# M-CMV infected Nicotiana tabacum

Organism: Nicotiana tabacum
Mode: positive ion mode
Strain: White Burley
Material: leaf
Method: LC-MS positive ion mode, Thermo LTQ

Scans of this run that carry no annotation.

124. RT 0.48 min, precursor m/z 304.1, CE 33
199.1 202,
286.2 107,
286.9 1000

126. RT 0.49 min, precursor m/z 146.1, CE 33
58.0 28,
71.9 430,
75.0 232,
112.0 133,
126.9 74,
128.0 36,
129.0 1000,
146.0 50

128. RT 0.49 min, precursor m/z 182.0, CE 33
133.1 471,
134.0 1000,
135.0 380,
136.1 40,
162.0 34,
163.2 77,
163.9 179,
165.1 26

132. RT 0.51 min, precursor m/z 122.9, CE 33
93.8 25,
94.9 30,
104.3 200,
104.9 1000,
122.9 686

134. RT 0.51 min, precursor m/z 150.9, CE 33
123.0 45,
132.9 1000,
151.0 91

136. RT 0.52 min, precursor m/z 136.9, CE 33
80.9 98,
89.9 40,
90.9 39,
92.9 308,
95.0 102,
100.0 46,
101.2 30,
107.8 109,
108.9 162,
116.7 33,
117.9 522,
119.0 988,
137.0 1000

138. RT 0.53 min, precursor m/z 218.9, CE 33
200.9 1000,
218.8 458

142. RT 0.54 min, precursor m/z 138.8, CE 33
68.8 171,
81.0 25,
82.9 85,
92.8 305,
93.9 80,
94.9 131,
95.9 38,
97.0 65,
98.8 40,
108.9 64,
110.2 153,
111.0 147,
119.8 335,
120.9 1000,
122.1 42,
126.8 51,
128.0 22,
129.6 770,
139.1 730

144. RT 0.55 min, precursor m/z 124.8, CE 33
81.0 20,
104.8 24,
105.9 111,
106.8 1000,
125.0 394

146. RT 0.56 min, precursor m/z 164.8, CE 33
106.0 32,
107.0 85,
117.8 26,
120.9 26,
123.0 23,
130.9 36,
132.0 122,
133.0 244,
136.0 27,
137.1 27,
145.8 86,
146.9 1000,
165.0 118

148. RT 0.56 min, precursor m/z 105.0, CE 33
86.8 1000,
104.9 451

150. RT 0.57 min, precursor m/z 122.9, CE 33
104.8 1000,
122.9 86

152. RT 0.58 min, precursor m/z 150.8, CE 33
132.8 1000,
150.8 94

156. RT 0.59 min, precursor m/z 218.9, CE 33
200.9 1000,
218.9 445

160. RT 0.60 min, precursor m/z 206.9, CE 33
122.9 1000

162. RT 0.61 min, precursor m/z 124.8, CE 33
105.8 49,
106.9 70,
124.8 1000

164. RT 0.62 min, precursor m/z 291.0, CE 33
206.9 1000

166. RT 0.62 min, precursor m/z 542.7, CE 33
290.9 178,
374.7 63,
458.7 1000

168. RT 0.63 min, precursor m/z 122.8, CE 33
122.9 1000

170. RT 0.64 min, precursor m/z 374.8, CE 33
290.9 1000

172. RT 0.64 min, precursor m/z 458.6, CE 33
206.9 154,
290.8 1000,
374.6 247

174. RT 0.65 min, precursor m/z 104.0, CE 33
104.0 1000

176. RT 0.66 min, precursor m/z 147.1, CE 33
129.9 1000

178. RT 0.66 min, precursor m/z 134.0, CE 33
86.9 270,
87.9 272,
115.9 1000,
133.9 57

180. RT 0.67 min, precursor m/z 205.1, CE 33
169.2 57,
170.1 446,
186.3 195,
187.1 1000,
188.1 46

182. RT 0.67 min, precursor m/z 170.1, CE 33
71.9 101,
73.9 68,
78.0 192,
88.2 37,
88.9 83,
101.9 70,
106.8 31,
109.0 44,
122.9 101,
124.0 47,
124.9 33,
133.0 62,
134.0 47,
141.1 416,
142.2 69,
151.2 391,
152.1 1000,
153.0 56,
155.9 39,
170.1 64

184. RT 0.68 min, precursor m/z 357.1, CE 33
170.1 55,
338.3 376,
339.2 1000,
340.3 25

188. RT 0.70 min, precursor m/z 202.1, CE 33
99.1 45,
101.9 36,
103.9 36,
113.0 70,
114.0 31,
116.0 35,
122.1 37,
126.9 58,
129.1 90,
131.0 79,
135.8 39,
139.1 79,
140.0 43,
141.0 45,
143.1 83,
144.7 99,
147.1 57,
154.2 119,
155.1 148,
156.0 166,
157.0 96,
159.0 276,
165.4 69,
166.1 92,
167.7 38,
168.9 129,
170.0 193,
173.1 158,
174.2 51,
175.1 122,
183.1 735,
184.1 585,
185.2 1000,
186.0 37,
187.2 40,
192.0 32

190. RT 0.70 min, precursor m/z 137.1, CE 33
81.0 24,
90.3 30,
90.9 344,
93.0 56,
94.9 20,
99.9 21,
108.4 77,
109.0 119,
118.8 1000,
137.0 179

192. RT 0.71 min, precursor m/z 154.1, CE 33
135.0 57,
136.2 166,
136.9 1000

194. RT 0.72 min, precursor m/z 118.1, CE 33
86.9 94,
100.0 598,
101.0 76,
117.9 1000

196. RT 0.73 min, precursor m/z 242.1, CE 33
79.8 1000,
223.1 32,
224.0 48,
225.0 38

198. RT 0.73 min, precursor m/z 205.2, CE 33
157.9 32,
158.9 20,
169.1 82,
170.0 395,
186.2 232,
187.2 1000,
188.1 40

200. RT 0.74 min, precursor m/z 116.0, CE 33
69.8 344,
96.9 9,
115.9 1000

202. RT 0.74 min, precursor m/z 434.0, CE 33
255.0 491,
415.6 22,
416.9 1000

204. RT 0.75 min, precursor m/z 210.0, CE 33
193.0 1000

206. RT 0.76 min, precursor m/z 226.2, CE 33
102.9 219,
123.9 1000,
125.1 53

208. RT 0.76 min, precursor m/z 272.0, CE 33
254.9 1000

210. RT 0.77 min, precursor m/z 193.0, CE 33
95.0 21,
128.9 43,
139.1 43,
146.8 1000,
156.9 860,
164.0 25,
164.9 69,
174.3 45,
175.0 123

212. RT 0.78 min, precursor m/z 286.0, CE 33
123.9 1000,
251.0 72,
268.9 37
